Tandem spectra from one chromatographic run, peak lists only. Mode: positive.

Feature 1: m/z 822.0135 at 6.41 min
257.105   11 / 264.996   13 / 280.760   11 / 336.129   15 / 393.890   13 / 403.919   13 / 465.888   11 / 471.004   12 / 478.177   12 / 479.206   14 / 481.802   10 / 490.878   14 / 491.028   11 / 497.137   10 / 503.880   13 / 508.959   14 / 521.162   12 / 527.108   13 / 538.022   15 / 555.981   14 / 563.882   20 / 570.673   14 / 578.790   11 / 578.904   10 / 671.853   15 / 673.950   11 / 686.096   12 / 692.963   11 / 705.030   12 / 714.145   13 / 732.165   16 / 756.966   10 / 764.994   10 / 779.261   19 / 779.993   12 / 822.010   100

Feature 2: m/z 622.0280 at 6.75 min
265.899   10 / 266.073   15 / 296.906   12 / 309.940   12 / 325.233   11 / 329.018   8 / 339.284   11 / 341.236   10 / 344.980   7 / 353.202   9 / 366.115   6 / 378.922   7 / 403.973   9 / 415.174   9 / 421.161   11 / 425.969   5 / 433.303   11 / 449.050   8 / 455.945   12 / 475.995   15 / 480.064   10 / 480.851   8 / 484.886   11 / 486.968   15 / 498.947   13 / 500.300   6 / 506.044   5 / 540.000   27 / 540.999   7 / 549.088   9 / 558.022   10 / 562.138   16 / 564.702   10 / 587.394   10 / 601.166   14 / 622.028   100

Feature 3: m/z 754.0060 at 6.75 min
231.209   12 / 232.924   19 / 279.047   18 / 302.950   7 / 361.073   8 / 464.821   8 / 477.993   9 / 478.106   5 / 480.107   11 / 489.925   9 / 524.980   6 / 526.757   8 / 540.611   10 / 553.148   10 / 564.197   9 / 573.097   18 / 573.910   8 / 575.345   12 / 576.655   5 / 589.501   12 / 597.940   14 / 600.822   9 / 670.956   6 / 675.984   9 / 688.958   14 / 707.054   9 / 711.276   7 / 711.966   100 / 712.946   46 / 713.957   56 / 726.892   17 / 732.047   10 / 737.826   8 / 738.322   10

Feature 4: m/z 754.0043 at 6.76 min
221.152   11 / 223.046   4 / 227.045   8 / 284.851   11 / 299.252   8 / 384.846   11 / 396.682   7 / 452.077   5 / 466.701   9 / 489.846   6 / 514.968   6 / 520.836   7 / 534.297   5 / 536.745   8 / 553.003   10 / 565.018   8 / 567.019   7 / 579.925   6 / 579.961   8 / 583.114   8 / 609.449   8 / 609.896   8 / 640.884   8 / 656.081   5 / 676.380   7 / 704.650   5 / 704.910   6 / 707.284   6 / 711.952   100 / 712.981   7 / 713.946   18 / 714.016   8

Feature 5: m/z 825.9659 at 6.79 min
177.008   5 / 246.987   4 / 281.958   3 / 293.164   4 / 469.667   2 / 479.357   4 / 485.713   3 / 506.320   5 / 530.820   3 / 563.906   3 / 575.512   3 / 580.894   4 / 588.977   5 / 594.945   3 / 646.928   7 / 651.122   2 / 655.059   4 / 667.206   3 / 675.968   6 / 693.964   4 / 698.393   3 / 718.896   3 / 723.001   5 / 724.043   5 / 725.356   5 / 727.194   4 / 733.455   4 / 749.070   3 / 765.416   2 / 780.978   7 / 786.810   5 / 806.093   4 / 823.001   8 / 824.009   6 / 824.466   3 / 825.967   100

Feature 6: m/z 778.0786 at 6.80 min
256.962   13 / 317.941   9 / 318.943   16 / 335.948   11 / 396.940   13 / 419.082   8 / 426.774   6 / 433.849   10 / 449.473   6 / 481.382   6 / 530.969   8 / 540.855   11 / 569.243   5 / 581.070   23 / 594.682   13 / 602.875   15 / 604.947   7 / 614.525   5 / 640.702   12 / 640.973   10 / 643.088   10 / 654.375   7 / 658.916   6 / 659.075   7 / 693.987   100 / 695.015   7 / 701.222   8 / 720.068   9 / 736.048   7

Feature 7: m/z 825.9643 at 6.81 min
259.204   6 / 299.263   6 / 308.946   4 / 330.993   6 / 365.147   4 / 369.078   4 / 398.928   5 / 413.255   6 / 424.678   5 / 450.981   4 / 472.674   3 / 496.705   4 / 518.960   5 / 540.751   3 / 563.959   6 / 564.968   3 / 573.128   3 / 608.741   2 / 618.927   3 / 651.048   4 / 674.644   3 / 705.068   7 / 734.125   4 / 741.000   4 / 741.181   4 / 761.836   5 / 762.356   5 / 786.932   5 / 787.886   3 / 793.040   3 / 803.020   5 / 806.956   5 / 822.010   20 / 823.010   7 / 824.029   5 / 825.963   100

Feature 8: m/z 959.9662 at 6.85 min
205.088   12 / 214.152   18 / 252.948   15 / 282.814   23 / 436.051   17 / 510.674   8 / 528.984   11 / 542.704   16 / 561.044   10 / 599.009   9 / 639.033   10 / 674.512   13 / 675.157   14 / 681.060   15 / 683.178   11 / 698.138   14 / 723.020   18 / 750.994   10 / 775.325   10 / 787.046   14 / 799.075   17 / 800.623   13 / 814.980   10 / 845.042   13 / 845.317   11 / 849.012   15 / 854.901   15 / 857.940   13 / 865.019   10 / 883.992   12 / 891.093   14 / 901.277   20 / 912.943   14 / 918.996   13 / 957.992   100 / 958.455   8

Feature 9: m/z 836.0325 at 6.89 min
229.079   7 / 248.998   13 / 284.936   11 / 388.890   8 / 428.972   11 / 447.029   14 / 533.015   9 / 533.959   9 / 539.027   8 / 554.148   9 / 561.571   10 / 563.959   7 / 564.198   9 / 565.929   10 / 592.109   7 / 596.644   13 / 627.047   7 / 636.087   8 / 672.869   8 / 683.449   7 / 698.969   7 / 714.881   8 / 727.922   13 / 734.996   10 / 735.928   6 / 740.924   9 / 759.439   12 / 764.975   8 / 781.470   9 / 790.170   12 / 807.996   52 / 808.994   18 / 809.040   11 / 810.022   7 / 815.485   8 / 836.031   100

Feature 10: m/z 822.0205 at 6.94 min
274.983   22 / 348.929   20 / 365.008   7 / 380.866   12 / 382.870   15 / 390.973   11 / 403.889   9 / 456.884   15 / 461.034   17 / 473.202   13 / 543.962   9 / 549.488   15 / 561.247   17 / 584.005   8 / 599.863   12 / 612.605   12 / 627.948   12 / 689.994   6 / 705.637   21 / 707.608   9 / 721.044   11 / 726.467   12 / 753.052   13 / 757.015   6 / 776.009   13 / 785.329   9 / 787.037   16 / 787.911   9 / 822.020   100

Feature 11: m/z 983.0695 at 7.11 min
247.143   12 / 258.854   16 / 377.204   12 / 380.150   6 / 481.024   11 / 509.215   10 / 527.272   6 / 590.991   7 / 605.240   6 / 619.687   9 / 621.220   12 / 628.768   7 / 633.146   10 / 663.836   6 / 668.031   9 / 713.798   7 / 720.988   9 / 785.069   6 / 801.888   6 / 802.876   7 / 825.939   9 / 858.793   6 / 881.160   6 / 900.103   8 / 900.964   9 / 906.444   6 / 909.837   6 / 912.943   9 / 919.754   15 / 920.988   11 / 922.010   100 / 923.007   17 / 924.190   7 / 954.009   17

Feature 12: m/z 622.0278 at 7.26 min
206.853   13 / 228.901   4 / 267.948   16 / 273.034   15 / 277.867   10 / 311.956   9 / 331.215   11 / 339.213   9 / 359.924   7 / 368.224   9 / 375.074   10 / 399.257   4 / 406.725   9 / 411.979   8 / 414.953   12 / 451.955   14 / 471.831   8 / 474.966   10 / 477.998   11 / 493.155   11 / 539.997   8 / 553.023   9 / 558.040   19 / 565.260   11 / 619.358   6 / 622.032   100

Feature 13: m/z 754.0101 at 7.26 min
243.986   15 / 320.914   6 / 336.773   11 / 348.770   15 / 364.934   14 / 365.153   13 / 372.728   8 / 372.926   9 / 442.766   9 / 467.287   12 / 482.789   10 / 521.713   10 / 521.929   12 / 534.943   11 / 537.902   11 / 573.985   5 / 579.962   11 / 581.940   8 / 592.900   11 / 599.236   12 / 637.120   5 / 654.981   10 / 655.964   5 / 698.886   5 / 709.038   12 / 711.957   100 / 712.958   20 / 713.960   68 / 714.945   10 / 718.354   4

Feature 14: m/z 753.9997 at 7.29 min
195.007   7 / 308.759   6 / 335.908   8 / 343.221   12 / 343.872   7 / 346.848   9 / 381.913   6 / 384.727   9 / 406.839   9 / 438.065   8 / 439.891   8 / 440.657   5 / 466.969   11 / 473.732   9 / 487.928   6 / 497.228   7 / 500.951   7 / 502.213   6 / 519.146   10 / 521.466   6 / 545.213   6 / 556.250   7 / 576.988   6 / 579.937   10 / 622.997   8 / 628.907   8 / 659.046   6 / 670.960   6 / 688.998   8 / 695.398   6 / 704.826   9 / 711.954   100 / 712.940   9 / 712.989   11 / 713.950   16 / 715.279   8

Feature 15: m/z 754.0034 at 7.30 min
319.932   9 / 320.871   9 / 360.251   9 / 379.759   7 / 383.002   6 / 410.960   8 / 415.018   8 / 438.673   14 / 446.800   9 / 464.848   12 / 481.030   7 / 488.201   10 / 512.978   7 / 551.106   13 / 552.063   8 / 562.296   16 / 578.518   10 / 579.946   11 / 580.356   9 / 589.221   7 / 599.254   13 / 605.077   14 / 622.211   8 / 623.654   8 / 658.176   12 / 695.356   7 / 703.875   7 / 711.951   100 / 712.017   11 / 712.201   9 / 712.989   7 / 713.898   9 / 713.970   31 / 714.969   13 / 715.972   15 / 718.944   8

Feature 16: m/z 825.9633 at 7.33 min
320.797   6 / 336.109   8 / 351.013   5 / 355.000   6 / 436.679   8 / 480.996   9 / 509.096   5 / 511.224   5 / 535.083   6 / 536.959   8 / 549.160   4 / 552.563   5 / 554.716   6 / 576.503   4 / 579.933   7 / 581.937   17 / 589.509   9 / 595.907   7 / 600.219   7 / 639.177   9 / 693.955   17 / 729.084   4 / 752.966   3 / 758.004   3 / 784.124   5 / 822.012   11 / 822.056   6 / 824.006   6 / 825.967   100

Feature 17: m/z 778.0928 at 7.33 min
274.107   10 / 310.753   7 / 382.857   7 / 459.300   4 / 481.156   7 / 493.973   8 / 504.574   11 / 523.484   5 / 524.470   5 / 558.795   8 / 560.894   5 / 561.978   7 / 564.706   5 / 636.929   6 / 660.583   4 / 676.467   4 / 687.176   6 / 690.845   4 / 691.026   4 / 693.996   100 / 694.116   7 / 694.216   11 / 694.994   19 / 696.014   8 / 700.014   6 / 739.464   6

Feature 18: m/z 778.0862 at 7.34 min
256.819   6 / 347.993   4 / 369.976   12 / 413.272   10 / 430.761   7 / 468.766   8 / 477.155   6 / 479.876   5 / 489.948   4 / 500.819   5 / 507.068   7 / 509.172   5 / 524.470   6 / 526.686   8 / 530.582   5 / 532.900   7 / 534.852   8 / 536.803   8 / 554.569   5 / 561.962   4 / 575.505   4 / 581.995   6 / 584.722   5 / 598.930   7 / 600.760   7 / 623.128   5 / 623.957   8 / 677.070   4 / 693.991   100 / 694.986   19 / 708.896   7 / 712.708   6 / 744.947   6

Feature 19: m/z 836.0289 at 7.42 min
249.002   6 / 261.155   9 / 266.900   8 / 293.030   9 / 332.053   6 / 400.771   6 / 417.055   6 / 420.665   10 / 432.017   8 / 439.211   10 / 441.123   10 / 449.075   5 / 466.754   6 / 471.019   4 / 501.864   5 / 571.032   6 / 580.964   9 / 608.685   11 / 623.537   7 / 631.788   10 / 642.716   4 / 675.977   7 / 696.007   6 / 740.512   7 / 758.004   10 / 777.871   10 / 780.617   7 / 807.995   100 / 809.016   6 / 836.026   57

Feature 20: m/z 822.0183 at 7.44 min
242.932   24 / 251.126   12 / 355.190   10 / 397.276   14 / 407.837   16 / 422.682   19 / 440.979   14 / 443.865   13 / 454.891   14 / 469.923   17 / 492.406   11 / 496.346   11 / 498.246   16 / 535.783   17 / 553.888   15 / 571.107   14 / 589.079   11 / 594.920   17 / 623.234   14 / 689.993   7 / 700.874   11 / 711.062   10 / 715.994   9 / 745.416   9 / 767.051   17 / 775.022   21 / 781.433   9 / 784.035   11 / 822.012   100

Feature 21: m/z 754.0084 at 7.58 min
231.122   10 / 332.886   12 / 358.921   12 / 376.997   15 / 391.382   6 / 393.071   12 / 402.855   10 / 408.973   11 / 411.943   8 / 416.944   12 / 426.892   19 / 442.652   12 / 446.153   9 / 447.925   8 / 470.116   6 / 490.768   14 / 491.026   5 / 508.850   9 / 519.623   6 / 522.467   8 / 553.004   11 / 579.947   18 / 580.144   15 / 591.145   6 / 612.929   11 / 662.705   10 / 693.928   9 / 694.993   5 / 708.015   8 / 709.019   7 / 711.965   100 / 712.961   26 / 713.960   56 / 714.946   7 / 720.444   10 / 750.502   10

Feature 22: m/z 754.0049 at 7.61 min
271.735   9 / 301.894   9 / 352.830   14 / 368.974   10 / 376.936   17 / 386.212   16 / 386.900   10 / 406.722   8 / 420.741   8 / 437.858   10 / 477.027   12 / 478.192   10 / 495.001   17 / 497.815   9 / 502.806   13 / 523.450   10 / 555.784   14 / 560.041   8 / 561.936   11 / 577.967   16 / 597.882   9 / 597.952   17 / 636.024   10 / 656.808   5 / 658.721   14 / 667.010   11 / 694.989   10 / 708.013   12 / 708.275   6 / 711.962   100 / 712.966   21 / 713.956   41 / 713.985   40 / 714.127   7 / 731.264   10 / 751.504   7

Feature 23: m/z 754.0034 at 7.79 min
256.823   7 / 288.979   6 / 324.990   13 / 337.098   6 / 339.232   10 / 340.853   13 / 352.970   5 / 360.934   5 / 373.883   11 / 406.675   8 / 409.030   11 / 412.779   17 / 419.063   7 / 438.690   6 / 442.654   8 / 484.221   8 / 488.015   8 / 494.897   11 / 528.641   7 / 534.002   6 / 539.064   7 / 547.220   9 / 579.954   8 / 588.934   5 / 589.501   9 / 597.933   8 / 610.874   7 / 624.985   6 / 707.333   8 / 711.964   100 / 712.955   31 / 713.959   23 / 714.859   5 / 714.970   18 / 715.861   4

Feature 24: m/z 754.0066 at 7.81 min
356.976   6 / 394.134   10 / 410.309   5 / 432.678   14 / 439.229   12 / 450.958   9 / 485.354   5 / 487.103   6 / 498.385   7 / 519.250   14 / 519.302   9 / 525.123   9 / 529.022   8 / 537.711   7 / 582.993   9 / 601.957   13 / 711.955   100 / 712.500   4 / 712.951   21 / 712.990   9 / 713.949   54 / 714.957   15 / 724.312   5

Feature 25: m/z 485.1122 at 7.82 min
178.961   5 / 223.062   22 / 224.065   8 / 225.047   42 / 226.052   11 / 227.041   25 / 228.020   11 / 229.028   5 / 229.059   6 / 230.020   4 / 236.804   4 / 267.840   6 / 268.026   4 / 269.000   4 / 281.054   7 / 282.049   6 / 283.056   10 / 284.035   4 / 285.032   5 / 285.067   5 / 299.059   17 / 300.065   22 / 301.062   25 / 302.060   15 / 303.053   7 / 305.017   4 / 310.051   5 / 310.302   4 / 319.191   5 / 327.192   5 / 344.133   4 / 360.026   4 / 364.078   4 / 378.128   5 / 467.108   4 / 485.112   100

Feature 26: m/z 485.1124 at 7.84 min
192.006   6 / 207.032   10 / 209.025   9 / 223.066   14 / 224.064   6 / 225.049   17 / 226.045   23 / 227.039   37 / 228.038   9 / 229.022   8 / 230.032   3 / 268.995   4 / 281.053   11 / 282.056   7 / 283.050   7 / 283.136   3 / 284.036   3 / 285.013   3 / 287.011   5 / 287.073   4 / 299.059   15 / 300.062   30 / 301.056   37 / 302.066   16 / 303.057   6 / 307.949   3 / 326.994   3 / 344.005   5 / 345.056   3 / 346.995   3 / 357.072   6 / 358.108   3 / 361.027   6 / 384.919   3 / 424.338   3 / 485.111   100

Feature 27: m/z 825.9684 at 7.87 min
215.121   4 / 248.950   4 / 256.817   4 / 319.001   5 / 339.154   4 / 385.236   3 / 440.959   3 / 453.168   4 / 471.788   4 / 474.567   5 / 485.335   4 / 502.890   3 / 519.250   3 / 535.281   3 / 543.204   3 / 550.492   3 / 553.999   5 / 560.586   3 / 575.503   6 / 579.267   4 / 627.037   4 / 654.187   4 / 662.690   3 / 693.943   3 / 693.992   5 / 745.430   3 / 747.535   3 / 757.131   3 / 761.273   5 / 762.082   3 / 781.726   4 / 820.408   3 / 822.016   19 / 823.015   7 / 823.524   4 / 825.959   100

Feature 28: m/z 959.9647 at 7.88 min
247.990   18 / 275.907   9 / 308.981   11 / 353.308   12 / 377.923   15 / 475.304   8 / 480.026   10 / 490.943   13 / 526.158   12 / 548.305   10 / 553.756   9 / 563.501   12 / 565.967   10 / 575.515   8 / 600.037   10 / 604.148   9 / 616.515   7 / 631.568   10 / 660.797   17 / 666.296   10 / 677.920   9 / 696.650   9 / 704.118   15 / 711.060   14 / 724.845   12 / 766.625   11 / 773.116   14 / 787.094   7 / 808.756   8 / 810.175   9 / 810.818   9 / 920.994   10 / 939.055   7 / 942.518   12 / 947.647   16 / 957.993   100

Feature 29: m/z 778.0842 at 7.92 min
206.109   11 / 254.815   6 / 271.153   15 / 286.035   13 / 313.758   11 / 314.779   10 / 362.082   10 / 371.006   8 / 380.078   12 / 380.699   9 / 384.880   6 / 432.685   8 / 442.862   7 / 451.023   10 / 456.670   9 / 458.893   7 / 483.265   5 / 514.756   11 / 523.472   15 / 532.970   7 / 534.425   11 / 612.189   13 / 615.068   12 / 636.064   10 / 658.187   9 / 664.053   8 / 678.070   11 / 693.991   100 / 695.002   18 / 743.368   7

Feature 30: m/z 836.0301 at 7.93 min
243.040   5 / 272.898   13 / 292.945   15 / 305.936   13 / 314.281   14 / 326.778   13 / 378.973   12 / 409.923   16 / 454.012   8 / 471.045   17 / 475.222   6 / 517.989   8 / 519.198   11 / 583.978   8 / 634.023   12 / 670.144   10 / 714.540   9 / 718.198   11 / 740.421   11 / 792.932   5 / 808.008   100 / 808.075   8 / 808.249   6 / 816.477   14 / 818.358   8 / 836.028   41

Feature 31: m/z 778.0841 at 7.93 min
200.073   9 / 256.963   9 / 354.958   10 / 366.851   6 / 380.829   7 / 415.877   7 / 429.948   7 / 441.144   11 / 441.863   6 / 452.787   9 / 490.661   7 / 503.755   9 / 523.471   15 / 524.494   7 / 564.587   11 / 571.175   11 / 579.985   7 / 587.182   13 / 591.005   7 / 592.676   6 / 594.721   7 / 617.182   8 / 649.211   11 / 655.257   7 / 657.379   6 / 658.910   8 / 662.652   7 / 663.003   7 / 674.785   11 / 693.992   100 / 694.186   6 / 695.000   17 / 695.986   14 / 712.026   12 / 736.016   7 / 742.994   7

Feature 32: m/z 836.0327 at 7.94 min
256.970   10 / 301.067   9 / 326.777   11 / 347.021   8 / 361.929   9 / 365.006   9 / 376.309   18 / 417.758   10 / 419.020   8 / 422.992   13 / 448.874   12 / 474.870   9 / 509.105   11 / 513.716   7 / 543.075   15 / 566.269   11 / 570.842   8 / 575.502   15 / 576.516   11 / 578.734   10 / 583.974   8 / 607.567   10 / 612.501   13 / 627.358   8 / 676.012   23 / 679.427   8 / 681.873   12 / 694.005   14 / 750.907   10 / 797.646   7 / 802.001   12 / 808.006   100 / 808.067   16 / 808.979   8 / 809.017   8 / 809.188   8

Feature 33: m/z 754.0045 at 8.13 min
239.138   5 / 355.129   7 / 370.914   9 / 380.809   9 / 390.938   9 / 400.982   6 / 432.689   11 / 452.773   5 / 455.202   4 / 462.813   6 / 468.772   8 / 481.144   8 / 505.510   7 / 536.482   6 / 537.007   8 / 539.662   7 / 561.934   6 / 584.650   5 / 587.017   5 / 589.043   8 / 602.020   8 / 617.089   5 / 635.172   5 / 636.226   5 / 640.013   7 / 643.898   9 / 686.000   5 / 697.420   5 / 708.005   9 / 711.956   100 / 712.107   6 / 713.890   5 / 713.954   61 / 715.441   9 / 718.225   5 / 750.552   7

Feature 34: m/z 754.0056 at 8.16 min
198.861   8 / 256.816   7 / 302.137   10 / 308.758   7 / 314.997   10 / 360.347   9 / 360.902   11 / 361.186   9 / 376.728   5 / 393.055   5 / 402.217   8 / 428.685   8 / 464.066   4 / 488.661   6 / 505.234   6 / 508.958   5 / 510.108   5 / 563.972   9 / 564.513   7 / 565.083   7 / 569.210   7 / 611.489   6 / 629.161   8 / 667.154   10 / 711.958   100 / 712.042   8 / 712.955   7 / 713.956   18 / 714.958   7 / 715.331   6 / 719.437   8

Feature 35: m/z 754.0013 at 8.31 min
224.204   13 / 253.868   11 / 304.991   15 / 314.805   12 / 324.774   9 / 335.230   12 / 352.180   11 / 361.876   14 / 385.966   17 / 422.260   10 / 428.704   14 / 432.686   22 / 441.296   12 / 446.996   12 / 474.715   9 / 481.265   9 / 485.195   12 / 486.654   9 / 522.848   8 / 533.265   10 / 565.512   9 / 576.920   11 / 579.921   12 / 579.962   12 / 647.981   10 / 651.024   9 / 656.536   8 / 711.685   11 / 711.958   100 / 712.973   32 / 713.962   83 / 714.113   10 / 714.943   12 / 714.985   11 / 716.447   11 / 718.375   10

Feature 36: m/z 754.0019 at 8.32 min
217.201   10 / 221.038   10 / 310.745   6 / 324.848   7 / 342.964   9 / 355.234   11 / 378.002   4 / 380.759   8 / 405.076   10 / 406.974   12 / 407.095   9 / 430.690   4 / 434.689   18 / 453.183   8 / 487.934   10 / 545.226   8 / 562.001   9 / 576.194   14 / 579.939   7 / 581.980   10 / 582.934   7 / 597.959   9 / 606.267   13 / 607.327   11 / 636.520   6 / 655.965   7 / 692.143   17 / 708.004   10 / 711.958   100 / 712.986   10 / 713.960   30 / 714.429   5 / 716.814   8

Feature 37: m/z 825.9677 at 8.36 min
181.082   7 / 212.952   8 / 274.966   7 / 321.048   9 / 331.117   7 / 334.992   6 / 384.694   7 / 419.859   9 / 426.792   7 / 427.231   6 / 500.970   4 / 504.729   6 / 523.307   5 / 531.037   7 / 551.510   10 / 581.939   5 / 592.412   5 / 613.708   6 / 630.471   6 / 660.407   10 / 695.946   6 / 724.523   5 / 729.456   5 / 741.051   6 / 770.584   6 / 802.507   4 / 817.171   4 / 822.014   9 / 823.031   5 / 825.966   100

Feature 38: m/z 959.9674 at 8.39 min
227.179   13 / 287.102   11 / 325.282   14 / 346.872   12 / 349.026   13 / 353.305   13 / 387.957   12 / 395.004   17 / 407.133   13 / 418.848   15 / 430.862   10 / 446.896   15 / 447.229   16 / 455.693   8 / 463.079   10 / 498.746   19 / 519.104   9 / 524.460   13 / 551.358   12 / 562.716   10 / 589.006   9 / 590.550   8 / 619.464   8 / 626.855   12 / 727.436   13 / 764.897   13 / 765.365   15 / 769.453   8 / 805.906   14 / 892.350   9 / 899.434   9 / 902.046   12 / 910.886   13 / 921.995   11 / 957.642   9 / 957.998   100

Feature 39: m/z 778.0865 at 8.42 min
258.830   11 / 368.711   10 / 369.925   9 / 372.732   7 / 378.372   8 / 382.763   6 / 391.262   7 / 393.310   15 / 427.954   8 / 443.836   9 / 448.663   9 / 457.360   10 / 475.025   7 / 487.889   8 / 495.275   7 / 517.052   13 / 524.485   12 / 525.478   17 / 541.968   9 / 561.984   8 / 578.132   7 / 586.912   7 / 589.501   9 / 598.261   10 / 693.991   100 / 694.998   16 / 696.780   8 / 699.468   6 / 759.450   10 / 763.514   6

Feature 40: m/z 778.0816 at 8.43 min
190.966   7 / 256.960   5 / 267.148   4 / 272.978   4 / 352.810   4 / 418.995   6 / 442.019   4 / 471.885   5 / 474.175   5 / 522.491   4 / 534.919   6 / 628.129   5 / 693.992   100 / 694.990   10 / 695.986   11 / 696.035   5 / 740.439   7 / 759.433   7

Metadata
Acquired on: maXis
Run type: standard
Method: C18 reversed phase, ESI, maXis Q-TOF
Project: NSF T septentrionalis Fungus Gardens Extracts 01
